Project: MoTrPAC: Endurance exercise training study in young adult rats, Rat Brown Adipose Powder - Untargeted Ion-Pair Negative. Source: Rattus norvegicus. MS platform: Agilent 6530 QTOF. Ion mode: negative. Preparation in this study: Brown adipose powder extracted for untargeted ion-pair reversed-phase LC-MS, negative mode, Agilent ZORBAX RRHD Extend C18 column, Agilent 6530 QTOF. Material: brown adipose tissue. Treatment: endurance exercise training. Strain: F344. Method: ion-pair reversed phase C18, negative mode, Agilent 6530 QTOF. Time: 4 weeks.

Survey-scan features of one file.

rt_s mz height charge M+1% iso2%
911 522.286 1.0e4 1 41 -
911 571.854 7.0e3 - - -
911 1002.322 5.3e3 - - -
911 473.232 4.0e3 - - -
911 316.921 3.4e3 - - -
911 911.766 3.2e3 - - -
911 572.311 2.7e3 1 51 -
911 593.368 2.7e3 - - -
911 656.366 2.7e3 - - -
912 486.877 7.3e3 - - -
912 656.832 6.3e3 - - -
912 297.244 6.3e3 - - -
912 741.809 5.4e3 - - -
912 594.134 4.4e3 1 27 -
912 679.111 4.2e3 1 33 -
912 594.269 3.6e3 - - -
912 231.944 3.6e3 - - -
912 996.742 3.5e3 - - -
912 764.088 3.4e3 - - -
912 570.317 3.3e3 - - -
912 849.066 2.9e3 - - -
912 425.182 2.5e3 - - -
912 1081.717 2.2e3 - - -
913 367.231 3.4e3 - - -
913 801.529 3.2e3 - - -
913 438.268 2.9e3 - - -
914 801.233 9.4e3 1 31 -
914 886.211 8.2e3 1 30 -
914 461.322 8.0e3 1 23 -
914 549.321 7.5e3 1 29 -
914 923.653 6.4e3 - - -
914 425.258 6.2e3 1 24 -
914 971.189 6.1e3 - - -
914 1056.167 5.4e3 1 36 -
914 543.326 5.1e3 - - -
914 461.363 4.6e3 - - -
914 205.083 4.6e3 - - -
914 161.093 4.5e3 - - -
914 1141.143 4.2e3 - - -
914 540.352 4.0e3 - - -
914 502.294 3.0e3 - - -
914 414.358 2.9e3 - - -
914 1030.614 2.9e3 1 56 -
914 719.274 2.8e3 - - -
915 458.348 1.0e4 1 26 -
915 604.362 7.9e3 1 43 -
915 753.290 7.8e3 - - -
915 563.271 6.8e3 1 30 -
915 838.267 5.9e3 1 20 -
915 923.245 4.4e3 - - -
915 398.328 4.1e3 - - -
915 386.195 3.9e3 - - -
915 648.249 3.7e3 - - -
915 713.353 3.6e3 - - -
915 673.368 3.5e3 1 42 -
915 692.314 2.6e3 1 59 -
915 1067.647 2.5e3 - - -
915 1008.223 2.5e3 - - -
915 158.119 2.2e3 - - -
915 464.339 2.1e3 - - -
916 924.370 8.0e3 1 65 21
916 585.305 7.4e3 - - -
916 687.384 7.1e3 1 42 -
916 469.285 4.8e3 - - -
916 460.282 3.6e3 - - -
916 684.408 3.0e3 1 45 -
916 665.338 2.3e3 - - -
916 792.189 2.1e3 - - -
917 1019.651 8.9e3 1 52 25
917 1078.667 7.1e3 1 72 -
917 973.625 4.5e3 - - -
917 622.233 4.5e3 - - -
917 1163.645 3.8e3 - - -
917 513.310 3.6e3 - - -
917 707.211 3.3e3 - - -
917 1041.631 3.3e3 1 57 -
917 1126.609 2.5e3 1 56 -
918 1032.587 7.7e3 1 69 -
918 359.220 4.1e3 - - -
918 362.196 4.1e3 - - -
918 820.516 3.7e3 - - -
918 1117.565 2.9e3 1 58 -
918 515.275 2.9e3 - - -
918 727.412 2.1e3 1 35 -
919 540.332 9.2e3 1 33 -
919 1134.656 7.7e3 1 47 18
919 534.282 5.5e3 - - -
919 143.992 5.3e3 - - -
919 806.501 4.8e3 1 74 40
919 1131.682 4.6e3 1 58 33
919 528.473 4.3e3 1 40 -
919 721.327 4.2e3 1 39 -
919 382.296 4.0e3 - - -
919 724.301 3.6e3 1 32 -
919 530.304 3.5e3 1 30 40
919 385.271 2.8e3 - - -
919 718.353 2.8e3 - - -
920 309.205 6.9e3 1 18 -
920 299.259 3.0e3 - - -
920 1063.676 3.0e3 1 62 -
921 409.236 9.4e3 - - -
921 472.233 7.5e3 1 21 -
921 950.386 6.2e3 1 51 21
921 502.374 5.7e3 1 38 -
921 505.348 4.1e3 - - -
921 982.669 2.8e3 1 50 -
921 821.516 2.2e3 1 51 -
921 792.482 2.1e3 1 69 -
922 982.208 7.8e3 - - -
922 351.221 6.6e3 - - -
922 484.364 5.9e3 1 48 -
922 569.347 4.3e3 - - -
922 381.248 4.0e3 - - -
922 1067.648 3.6e3 1 78 40
922 487.340 3.4e3 1 44 -
922 1152.625 3.4e3 1 60 -
922 590.330 2.8e3 1 26 -
922 608.357 2.6e3 - - -
922 827.250 2.4e3 - - -
923 572.317 1.0e4 1 30 -
923 1067.185 4.7e3 - - -
923 1152.162 3.9e3 - - -
923 742.272 3.1e3 - - -
923 405.223 2.6e3 - - -
923 1026.320 2.3e3 1 44 -
924 1058.603 8.5e3 1 58 17
924 321.211 8.2e3 1 24 -
924 1143.581 4.6e3 1 46 -
924 966.640 2.3e3 - - -
925 733.226 1.1e4 1 36 9
925 957.597 8.1e3 1 56 -
925 818.204 7.3e3 1 31 12
925 1084.619 6.5e3 1 60 -
925 903.183 4.8e3 1 35 -
925 283.264 4.2e3 - - -
925 979.576 4.1e3 1 36 -
925 541.290 2.9e3 - - -
925 1073.138 2.9e3 - - -
925 645.278 2.7e3 - - -
925 1064.554 2.1e3 - - -
926 528.310 9.4e3 1 39 -
926 1104.685 8.0e3 1 72 26
926 665.340 6.8e3 1 42 -
926 1163.645 5.7e3 1 59 30
926 1169.596 3.9e3 1 61 -
926 988.160 3.4e3 1 43 -
927 923.246 9.9e3 1 36 13
927 729.387 9.2e3 1 46 -
927 662.366 6.2e3 1 39 -
927 1189.662 4.4e3 - - -
927 506.325 3.1e3 1 33 -
927 435.252 2.8e3 - - -
927 390.312 2.6e3 - - -
927 715.368 2.6e3 1 40 -
927 774.565 2.5e3 - - -
928 1008.225 6.5e3 1 33 -
928 335.221 5.3e3 1 14 -
928 1093.201 5.2e3 1 38 -
928 1178.177 3.7e3 1 43 -
928 543.448 3.4e3 - - -
928 1052.335 2.9e3 - - -
928 633.353 2.6e3 1 36 -
929 395.248 7.5e3 1 10 -
929 822.568 5.4e3 - - -
929 848.581 4.4e3 1 59 -
929 338.195 4.3e3 - - -
929 911.764 3.9e3 - - -
929 821.433 3.9e3 1 59 -
929 457.401 2.8e3 - - -
929 1166.695 2.2e3 - - -
930 409.236 1.1e4 1 27 -
930 413.291 5.8e3 - - -
930 511.305 3.7e3 - - -
930 494.214 2.3e3 - - -
930 509.147 2.2e3 - - -
931 1109.184 8.3e3 1 41 -
932 1094.651 7.8e3 1 49 22
932 439.274 5.6e3 1 30 -
932 1120.667 4.3e3 1 65 -
932 1179.629 3.6e3 1 58 -
932 576.361 2.9e3 1 57 -
933 241.217 7.9e3 - - -
933 483.299 5.0e3 - - -
933 766.301 4.4e3 - - -
933 640.348 3.0e3 1 46 -
933 763.324 2.9e3 1 50 -
933 1143.567 2.6e3 1 59 -
933 499.280 2.4e3 - - -
933 740.471 2.2e3 1 45 -
934 521.261 1.1e4 1 28 -
934 1194.161 6.7e3 1 32 -
934 743.446 6.0e3 1 40 21
934 691.216 5.6e3 1 30 -
934 1058.589 4.5e3 - - -
934 518.287 2.7e3 - - -
934 1078.656 2.6e3 - - -
934 529.433 2.5e3 - - -
934 654.363 2.1e3 1 35 -
935 606.238 6.7e3 1 28 -
935 776.193 3.8e3 1 30 -
935 527.328 3.5e3 - - -
935 861.170 2.8e3 - - -
935 946.149 2.4e3 - - -
936 470.213 5.2e3 1 29 -
936 485.144 4.8e3 - - -
936 711.282 4.3e3 1 41 -
936 796.259 4.2e3 - - -
936 626.307 4.2e3 - - -
936 798.566 3.9e3 1 42 -
936 782.569 3.7e3 - - -
936 467.239 3.5e3 - - -
936 881.236 3.4e3 - - -
936 504.309 3.2e3 - - -
936 966.213 2.3e3 - - -
936 1051.191 2.3e3 - - -
937 609.352 9.0e3 1 29 -
937 466.295 7.7e3 1 36 -
937 737.487 4.7e3 1 43 -
937 606.377 3.1e3 1 40 -
937 708.396 2.3e3 1 42 -
938 609.276 1.0e4 1 28 -
938 631.259 5.4e3 - - -
938 716.238 4.7e3 - - -
938 358.296 3.3e3 - - -
938 594.343 3.3e3 - - -
938 801.217 3.2e3 - - -
938 610.354 2.7e3 - - -
938 886.195 2.5e3 - - -
938 971.170 2.4e3 - - -
939 511.304 7.7e3 1 28 -
939 130.944 6.4e3 - - -
939 475.246 4.7e3 - - -
939 132.924 2.8e3 - - -
939 520.312 2.4e3 - - -
939 699.386 2.2e3 - - -
940 656.314 9.7e3 1 29 -
940 826.269 8.6e3 1 39 13
940 911.246 6.2e3 1 40 -
940 547.278 6.0e3 - - -
940 741.292 5.2e3 - - -
940 996.223 4.9e3 1 37 -
940 632.257 4.4e3 1 28 -
940 717.234 3.8e3 - - -
940 1081.201 3.5e3 1 47 -
940 802.211 3.4e3 1 36 -
940 1166.178 2.5e3 1 67 -
940 972.165 2.4e3 - - -
940 650.369 2.4e3 1 54 -
940 887.188 2.4e3 - - -
941 446.213 9.8e3 1 28 -
941 788.581 7.8e3 1 59 -
941 299.259 7.3e3 1 17 -
941 449.188 5.9e3 - - -
941 663.458 5.6e3 1 57 21
941 666.432 4.8e3 - - -
941 609.527 3.7e3 1 50 -
941 774.564 3.5e3 - - -
941 463.141 3.1e3 - - -
941 850.251 2.6e3 - - -
941 531.191 2.4e3 - - -
941 868.064 2.3e3 2 52 -
942 461.144 8.2e3 - - -
942 443.239 7.4e3 1 27 -
942 680.297 6.0e3 1 36 -
942 765.274 3.0e3 - - -
942 883.675 3.0e3 - - -
943 401.899 1.0e4 - - -
943 316.921 5.4e3 - - -
943 231.944 5.0e3 - - -
943 567.342 4.0e3 - - -
943 416.285 3.3e3 - - -
944 826.787 1.1e4 1 8 -
944 741.809 1.1e4 - - -
944 911.764 8.7e3 - - -
944 1081.718 7.3e3 - - -
944 1166.696 7.0e3 1 13 -
944 1038.018 2.7e3 1 32 -
944 481.124 2.4e3 - - -
944 651.079 2.3e3 - - -
945 384.312 3.2e3 1 34 -
945 577.308 2.3e3 - - -
945 597.351 2.3e3 - - -
946 414.227 1.0e4 1 23 -
946 411.252 9.5e3 1 27 -
946 565.288 6.0e3 1 22 -
946 540.367 5.5e3 1 34 -
946 735.241 2.8e3 - - -
946 650.264 2.6e3 - - -
946 387.288 2.3e3 - - -
947 852.613 5.2e3 1 47 17
947 450.300 4.0e3 - - -
947 706.311 2.2e3 - - -
948 1095.218 1.0e4 1 36 14
948 1108.716 7.3e3 1 71 17
948 667.355 7.0e3 1 32 -
948 805.439 5.8e3 1 52 19
948 664.381 5.7e3 1 38 -
948 1193.692 5.6e3 1 47 -
948 867.536 2.1e3 - - -
949 1180.194 8.6e3 1 30 15
950 267.233 8.9e3 1 24 -
950 494.300 4.9e3 - - -
950 613.337 2.7e3 1 35 -
950 472.243 2.4e3 - - -
951 974.384 4.2e3 1 67 33
951 1059.361 2.4e3 1 60 -
952 486.876 1.1e4 - - -
952 602.349 6.0e3 - - -
952 569.360 5.7e3 - - -
952 596.356 3.3e3 - - -
952 1122.997 2.1e3 - - -
952 570.353 2.1e3 - - -
953 996.742 8.0e3 - - -
953 610.373 5.9e3 - - -
953 611.372 4.4e3 1 36 -
953 755.446 3.8e3 - - -
953 701.400 3.0e3 1 35 -
954 715.416 6.8e3 1 38 -
954 877.499 3.0e3 1 66 -
954 712.441 2.8e3 - - -
954 692.448 2.7e3 - - -
954 566.101 2.6e3 - - -
955 250.145 4.0e3 - - -
955 764.556 2.3e3 - - -
956 914.243 1.0e4 1 27 -
956 489.356 7.7e3 1 41 -
956 999.220 7.5e3 - - -
956 1084.199 5.7e3 - - -
956 390.227 5.3e3 - - -
956 571.355 5.2e3 - - -
956 1169.175 4.9e3 1 50 -
956 1054.350 4.0e3 1 68 32
956 387.252 3.7e3 - - -
956 1086.675 3.0e3 - - -
956 980.721 2.3e3 - - -
957 486.380 1.1e4 1 30 8
957 820.220 1.0e4 1 29 -
957 905.197 9.5e3 - - -
957 970.672 8.6e3 1 45 22
957 990.175 5.4e3 - - -
957 1075.152 4.2e3 - - -
957 568.376 3.9e3 - - -
957 161.093 3.9e3 - - -
957 494.327 3.1e3 1 37 -
957 205.083 2.8e3 - - -
957 491.323 2.3e3 - - -
957 426.359 2.3e3 - - -
958 961.628 8.1e3 1 50 -
958 983.608 4.1e3 - - -
958 1097.696 3.6e3 1 45 31
958 1182.675 2.5e3 1 53 -
959 1075.713 8.1e3 1 63 23
959 1173.628 6.5e3 1 52 -
959 543.306 6.0e3 - - -
959 500.264 3.1e3 - - -
959 828.610 2.9e3 1 38 -
959 647.291 2.8e3 - - -
959 1012.719 2.1e3 1 71 -
960 415.307 6.5e3 1 33 -
960 835.548 4.9e3 1 41 -
960 562.356 4.5e3 1 47 -
960 437.267 4.3e3 1 28 -
961 1190.718 7.6e3 1 69 27
961 558.332 5.0e3 1 40 37
961 749.358 4.6e3 1 56 -
961 752.332 4.5e3 1 33 -
961 746.385 4.5e3 1 31 -
961 1187.742 4.3e3 1 66 27
961 834.532 3.5e3 - - -
961 523.327 2.3e3 - - -
961 381.231 2.1e3 - - -
962 848.548 2.9e3 1 63 -
962 309.280 2.4e3 - - -
962 578.364 2.3e3 1 48 -
963 355.264 5.7e3 1 30 -
963 391.252 2.2e3 - - -
964 863.575 8.8e3 1 53 21
964 506.326 7.7e3 1 23 -
964 434.171 2.3e3 - - -
965 860.600 1.0e4 1 54 -
965 422.214 8.3e3 1 24 -
965 615.459 5.2e3 1 42 -
965 945.578 2.9e3 - - -
965 948.554 2.1e3 1 58 -
966 419.240 6.6e3 1 27 -
966 437.144 5.1e3 1 20 52
966 425.189 4.4e3 1 23 -
966 618.433 2.8e3 - - -
966 811.680 2.4e3 - - -
967 611.368 1.0e4 - - -
967 608.394 5.4e3 1 36 21
967 549.343 4.2e3 1 36 -
967 1051.517 2.1e3 - - -
967 558.326 2.1e3 - - -
968 1180.194 1.1e4 1 28 -
968 612.358 4.9e3 - - -
969 390.000 2.2e3 - - -
970 528.473 2.2e3 - - -
971 559.471 2.4e3 - - -
972 416.242 8.0e3 1 31 -
